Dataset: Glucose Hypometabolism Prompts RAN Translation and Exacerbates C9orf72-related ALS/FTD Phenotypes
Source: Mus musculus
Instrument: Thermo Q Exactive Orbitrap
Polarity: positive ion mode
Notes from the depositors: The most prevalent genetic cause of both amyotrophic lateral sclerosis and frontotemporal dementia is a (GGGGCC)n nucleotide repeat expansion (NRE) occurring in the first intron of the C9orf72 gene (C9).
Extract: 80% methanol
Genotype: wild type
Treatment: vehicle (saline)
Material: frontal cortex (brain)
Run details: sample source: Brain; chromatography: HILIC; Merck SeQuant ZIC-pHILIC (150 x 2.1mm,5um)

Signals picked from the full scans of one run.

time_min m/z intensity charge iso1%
1.94 669.752 7.7e4 3 94
1.94 507.073 6.4e4 - -
1.94 496.067 6.3e4 - -
1.94 517.830 5.4e4 2 77
1.94 485.060 4.5e4 - -
1.94 684.200 4.4e4 - -
1.94 78.826 4.3e4 - -
1.94 233.189 4.1e4 - -
1.94 685.200 3.7e4 - -
1.94 253.179 3.4e4 - -
1.94 755.474 3.1e4 - -
1.94 758.218 3.0e4 1 77
1.94 699.102 2.8e4 - -
1.94 83.773 2.4e4 - -
1.94 540.093 2.2e4 - -
1.96 387.191 5.6e4 - -
1.96 973.598 4.9e4 2 78
1.96 71.488 4.3e4 - -
1.96 81.271 3.7e4 - -
1.96 78.881 3.1e4 - -
1.96 667.894 2.9e4 - -
1.96 71.544 2.8e4 - -
1.96 221.153 2.7e4 - -
1.96 81.327 2.6e4 - -
1.96 392.252 2.5e4 - -
1.96 367.287 2.5e4 - -
1.96 88.609 2.3e4 - -
1.98 398.239 5.8e4 - -
1.98 76.380 4.5e4 - -
1.98 73.934 4.3e4 - -
1.98 404.218 3.8e4 - -
1.98 76.435 3.2e4 - -
1.98 458.622 3.1e4 - -
1.98 505.409 2.9e4 - -
1.98 409.279 2.8e4 - -
1.98 86.163 2.7e4 - -
1.98 73.990 2.6e4 - -
1.98 79.989 2.6e4 - -
1.98 382.278 2.4e4 - -
1.98 909.063 2.3e4 - -
1.98 227.163 2.1e4 - -
1.98 86.219 2.1e4 - -
2.01 533.338 2.9e5 2 60
2.01 291.215 2.3e5 1 16
2.01 195.137 1.3e5 - -
2.01 163.111 3.9e4 - -
2.01 313.197 3.5e4 - -
2.01 155.106 3.0e4 - -
2.01 645.880 2.2e4 - -
2.03 205.143 3.3e5 1 12
2.03 316.319 2.6e5 1 20
2.03 222.169 2.4e5 - -
2.03 366.283 1.2e5 - -
2.03 489.312 1.1e5 - -
2.03 340.268 5.8e4 - -
2.05 308.242 2.9e5 1 19
2.05 442.335 1.5e5 1 25
2.05 367.267 1.5e5 - -
2.05 556.354 7.5e4 - -
2.05 467.299 7.5e4 2 60
2.05 149.096 2.5e4 - -
2.07 511.325 1.7e5 2 59
2.07 389.249 1.1e5 - -
2.07 445.286 5.3e4 2 57
2.07 230.174 4.7e4 - -
2.07 310.221 4.1e4 - -
2.07 282.226 3.4e4 - -
2.07 293.194 3.0e4 - -
2.09 233.174 2.8e5 1 12
2.09 332.295 2.0e5 1 22
2.09 228.195 1.6e5 - -
2.09 250.200 1.5e5 - -
2.09 322.184 6.0e4 - -
2.09 331.299 5.8e4 - -
2.09 235.153 5.2e4 - -
2.09 265.200 4.9e4 - -
2.09 87.044 4.9e4 - -
2.09 286.273 4.7e4 - -
2.09 278.159 4.4e4 - -
2.09 289.236 4.1e4 - -
2.09 240.231 3.9e4 - -
2.09 183.077 3.7e4 - -
2.09 72.071 3.6e4 - -
2.09 145.122 3.6e4 - -
2.09 238.179 3.3e4 - -
2.09 192.174 3.0e4 - -
2.09 270.205 2.6e4 - -
2.09 250.215 2.6e4 - -
2.09 258.169 2.1e4 - -
2.11 249.132 3.4e5 1 14
2.11 271.114 7.6e4 - -
2.11 324.237 5.5e4 - -
2.11 489.814 5.1e4 - -
2.11 191.163 4.4e4 - -
2.11 181.121 3.8e4 - -
2.11 423.273 3.7e4 - -
2.11 123.080 3.5e4 - -
2.11 256.189 2.9e4 - -
2.11 210.184 2.9e4 - -
2.11 202.143 2.5e4 - -
2.11 368.271 2.4e4 - -
2.11 379.247 2.4e4 - -
2.14 332.314 1.7e5 1 23
2.14 400.289 9.8e4 - -
2.14 224.185 8.0e4 - -
2.14 249.168 7.3e4 - -
2.14 383.262 5.8e4 - -
2.14 266.195 5.7e4 - -
2.14 401.260 4.1e4 - -
2.14 285.145 2.8e4 - -
2.14 556.856 2.6e4 - -
2.16 207.158 1.3e5 - -
2.16 173.080 9.6e4 - -
2.16 280.114 8.7e4 - -
2.16 236.148 6.1e4 - -
2.16 255.062 5.3e4 - -
2.16 219.122 5.1e4 - -
2.16 328.195 3.8e4 - -
2.16 696.434 3.3e4 - -
2.16 250.178 3.2e4 - -
2.16 113.059 3.2e4 - -
2.16 372.221 3.0e4 - -
2.16 258.205 2.6e4 - -
2.16 127.061 2.2e4 - -
2.18 208.169 8.9e4 - -
2.18 288.305 7.5e4 - -
2.18 175.132 7.0e4 - -
2.18 214.179 6.9e4 - -
2.18 222.184 5.5e4 - -
2.18 652.409 5.5e4 - -
2.18 302.267 5.5e4 - -
2.18 247.096 3.6e4 - -
2.18 141.090 3.0e4 - -
2.18 289.140 2.8e4 - -
2.18 211.132 2.4e4 - -
2.20 608.382 9.0e4 1 35
2.20 309.236 5.1e4 - -
2.20 198.184 5.0e4 - -
2.20 405.244 4.6e4 - -
2.20 196.169 4.5e4 - -
2.20 200.164 4.4e4 - -
2.20 240.195 4.4e4 - -
2.20 185.114 4.1e4 - -
2.20 115.075 3.1e4 - -
2.22 564.356 1.9e5 1 25
2.22 191.127 1.1e5 - -
2.22 208.154 8.3e4 - -
2.22 296.169 7.4e4 - -
2.22 284.169 6.5e4 - -
2.22 261.132 6.4e4 - -
2.22 206.153 5.0e4 - -
2.22 299.160 4.0e4 - -
2.22 240.180 3.7e4 - -
2.22 190.122 3.5e4 - -
2.22 232.145 3.4e4 - -
2.22 218.153 3.1e4 - -
2.22 223.168 3.0e4 - -
2.22 153.076 3.0e4 - -
2.22 254.174 2.9e4 - -
2.22 254.210 2.3e4 - -
2.25 304.283 2.1e5 1 20
2.25 243.206 3.3e4 - -
2.25 150.127 3.3e4 - -
2.25 220.132 2.9e4 - -
2.25 271.151 2.8e4 - -
2.25 314.216 2.3e4 - -
2.25 220.169 2.2e4 - -
2.27 216.195 1.0e5 - -
2.27 270.190 7.3e4 - -
2.27 240.143 6.0e4 - -
2.27 173.164 4.2e4 - -
2.27 237.169 3.2e4 - -
2.27 222.148 3.0e4 - -
2.27 242.174 2.8e4 - -
2.27 227.103 2.6e4 - -
2.27 253.163 2.1e4 - -
2.29 180.101 1.7e5 - -
2.29 194.153 8.9e4 - -
2.29 236.164 7.1e4 - -
2.29 210.148 4.9e4 - -
2.29 196.132 4.6e4 - -
2.29 217.154 3.6e4 - -
2.29 258.278 3.4e4 - -
2.29 179.127 3.1e4 - -
2.29 228.159 3.1e4 - -
2.29 204.138 2.8e4 - -
2.29 286.237 2.7e4 - -
2.29 239.211 2.7e4 - -
2.31 146.117 2.7e5 - -
2.31 181.169 2.0e5 1 14
2.31 180.138 8.1e4 - -
2.31 191.142 8.1e4 - -
2.31 226.164 8.0e4 - -
2.31 209.138 7.9e4 - -
2.31 246.152 5.3e4 - -
2.31 192.137 3.4e4 - -
2.31 224.164 3.2e4 - -
2.31 115.063 2.5e4 - -
2.31 232.190 2.2e4 - -
2.31 321.165 2.1e4 - -
2.33 195.185 1.1e5 - -
2.33 168.138 5.9e4 - -
2.33 226.179 5.7e4 - -
2.33 184.133 4.6e4 - -
2.33 274.273 4.4e4 - -
2.33 188.106 3.9e4 - -
2.33 167.117 3.9e4 - -
2.33 206.138 3.9e4 - -
2.33 170.153 3.4e4 - -
2.33 196.117 2.7e4 - -
2.33 415.252 2.4e4 - -
2.36 215.124 3.3e5 1 13
2.36 122.096 3.2e5 1 9
2.36 164.073 1.3e5 - -
2.36 117.091 6.7e4 - -
2.36 393.208 4.6e4 - -
2.36 194.084 4.4e4 - -
2.36 208.132 3.9e4 - -
2.36 268.174 3.5e4 - -
2.36 646.399 2.8e4 - -
2.36 206.117 1.9e4 - -
2.36 79.989 1.8e4 - -
2.38 187.122 9.0e4 - -
2.38 371.226 7.8e4 - -
2.38 167.154 7.2e4 - -
2.38 602.372 5.7e4 - -
2.38 223.153 3.1e4 - -
2.38 211.143 2.9e4 - -
2.38 432.261 2.6e4 - -
2.38 290.267 2.5e4 - -
2.38 181.133 2.0e4 - -
2.38 212.127 1.8e4 - -
2.40 182.153 1.9e5 1 12
2.40 203.138 7.8e4 - -
2.40 349.182 7.2e4 - -
2.40 558.346 6.8e4 - -
2.40 153.102 5.0e4 - -
2.40 370.222 4.8e4 - -
2.40 176.106 4.7e4 - -
2.40 299.219 3.4e4 - -
2.40 201.138 2.5e4 - -
2.40 308.221 2.5e4 - -
2.42 327.200 2.8e5 1 19
2.42 267.179 2.3e5 1 16
2.42 284.206 1.8e5 - -
2.42 289.161 1.2e5 - -
2.42 514.320 7.5e4 - -
2.42 388.233 5.8e4 - -
2.42 225.195 5.4e4 - -
2.42 182.138 3.8e4 - -
2.42 262.237 3.2e4 - -
2.42 135.101 2.3e4 - -
2.42 190.098 2.1e4 - -
2.45 166.122 1.1e5 - -
2.45 214.144 3.0e4 - -
2.45 230.230 2.8e4 - -
2.47 156.138 1.6e5 - -
2.47 219.112 5.3e4 - -
2.47 173.107 4.1e4 - -
2.49 305.156 1.2e5 - -
2.49 326.197 9.6e4 - -
2.49 370.257 9.4e4 - -
2.49 320.293 6.2e4 - -
2.49 344.208 3.4e4 - -
2.49 321.146 3.2e4 - -
2.49 198.127 2.9e4 - -
2.49 344.278 2.7e4 - -
2.49 325.200 2.4e4 - -
2.49 234.169 2.2e4 - -
2.49 179.117 2.1e4 - -
2.49 89.071 1.9e4 - -
2.49 191.084 1.8e4 - -
2.51 298.215 1.3e5 - -
2.51 470.294 8.9e4 - -
2.51 162.091 6.2e4 - -
2.51 211.180 5.4e4 - -
2.51 182.117 4.8e4 - -
2.51 209.200 4.4e4 - -
2.51 178.122 4.4e4 - -
2.51 189.123 3.8e4 - -
2.51 174.091 2.8e4 - -
2.51 294.205 2.8e4 - -
2.51 544.330 2.6e4 - -
2.51 233.148 2.3e4 - -
2.51 199.107 2.3e4 - -
2.51 143.125 2.0e4 - -
2.51 210.184 1.9e4 - -
2.53 246.242 1.0e5 1 21
2.53 139.122 9.7e4 - -
2.58 261.130 1.9e5 1 12
2.58 152.106 1.5e5 - -
2.58 196.096 8.0e4 - -
2.58 426.268 7.4e4 1 22
2.58 198.148 5.6e4 - -
2.58 200.236 5.0e4 - -
2.58 186.112 4.2e4 - -
2.58 282.170 2.8e4 - -
2.58 500.304 2.5e4 - -
2.58 190.143 2.0e4 - -
2.60 154.122 6.6e4 - -
2.60 153.138 5.9e4 - -
2.60 164.106 5.7e4 - -
2.60 300.182 4.5e4 - -
2.60 277.104 2.6e4 - -
2.60 158.081 2.4e4 - -
2.60 272.130 2.2e4 - -
2.60 141.110 1.8e4 - -
2.62 234.205 1.1e5 - -
2.62 174.148 3.6e4 - -
2.62 453.342 3.4e4 - -
2.62 456.278 3.1e4 - -
2.62 272.221 3.1e4 - -
2.62 248.236 2.2e4 - -
2.62 238.164 2.1e4 - -
2.62 206.117 2.0e4 - -
2.65 331.203 8.5e4 1 19
2.65 382.242 6.2e4 - -
2.67 100.075 2.0e5 - -
2.67 184.169 1.5e5 1 14
2.67 280.189 2.0e4 - -
2.72 228.231 7.3e4 - -
2.72 106.065 2.9e4 - -
2.72 182.138 2.0e4 - -
2.72 175.071 1.9e4 - -
2.72 182.031 1.8e4 - -
2.74 218.211 2.5e5 1 13
2.74 306.278 1.2e5 1 23
2.74 133.085 6.7e4 - -
2.74 137.107 6.2e4 - -
2.74 177.111 4.4e4 - -
2.74 338.234 3.7e4 - -
2.74 256.155 3.7e4 - -
2.74 253.174 3.1e4 - -
2.74 233.078 3.0e4 - -
2.74 204.105 2.9e4 - -
2.74 181.096 2.4e4 - -
2.74 199.143 2.3e4 - -
2.74 147.091 2.0e4 - -
2.76 336.288 5.2e4 - -
2.76 412.252 3.4e4 - -
2.76 185.128 2.7e4 - -
2.76 161.070 2.1e4 - -
2.76 168.076 1.8e4 - -
2.78 183.112 1.0e5 - -
2.78 178.089 5.9e4 - -
2.78 186.221 4.8e4 - -
2.78 150.091 3.3e4 - -
2.78 226.164 2.3e4 - -
2.81 125.107 3.0e5 1 7
2.81 156.101 6.9e4 - -
2.81 266.173 6.5e4 - -
2.81 170.117 5.9e4 - -
2.81 172.096 5.8e4 - -
2.81 209.138 4.1e4 - -
2.81 168.101 3.4e4 - -
2.81 338.216 2.9e4 - -
2.83 181.025 2.2e5 - -
2.83 293.265 1.3e5 - -
2.83 183.148 9.8e4 - -
2.83 279.136 8.4e4 1 25
2.83 149.074 5.3e4 - -
2.83 317.188 3.3e4 - -
2.83 296.134 3.0e4 - -
2.83 301.118 2.3e4 - -
2.83 244.034 2.2e4 - -
2.83 175.107 1.9e4 - -
2.83 160.075 1.8e4 - -
2.85 139.086 7.2e4 - -
2.85 246.221 7.1e4 - -
2.85 186.148 3.7e4 - -
2.85 189.073 3.3e4 - -
2.85 368.226 2.5e4 - -
2.85 163.086 2.0e4 - -
2.87 228.137 3.0e5 1 16
2.87 173.128 9.4e4 - -
2.87 234.221 5.9e4 - -
2.87 279.169 4.5e4 - -
2.87 168.113 3.4e4 - -
2.87 376.188 3.2e4 - -
2.87 190.097 2.4e4 - -
2.87 225.122 2.0e4 - -
2.90 227.174 1.8e5 1 12
2.90 278.247 1.8e5 1 18
2.90 110.060 1.3e5 - -
2.90 134.081 1.3e5 - -
2.90 305.152 6.9e4 - -
2.90 285.227 5.7e4 - -
2.90 154.086 5.6e4 - -
2.90 322.273 5.4e4 - -
2.90 255.169 3.8e4 - -
2.90 181.133 3.5e4 - -
2.90 320.257 2.9e4 - -
2.90 182.081 2.8e4 - -
2.90 182.128 2.7e4 - -
2.90 276.231 2.4e4 - -
2.90 256.226 1.8e4 - -
2.92 308.257 2.8e5 1 21
2.92 244.190 2.1e5 1 12
2.92 111.091 2.0e5 - -
2.92 169.133 1.7e5 - -
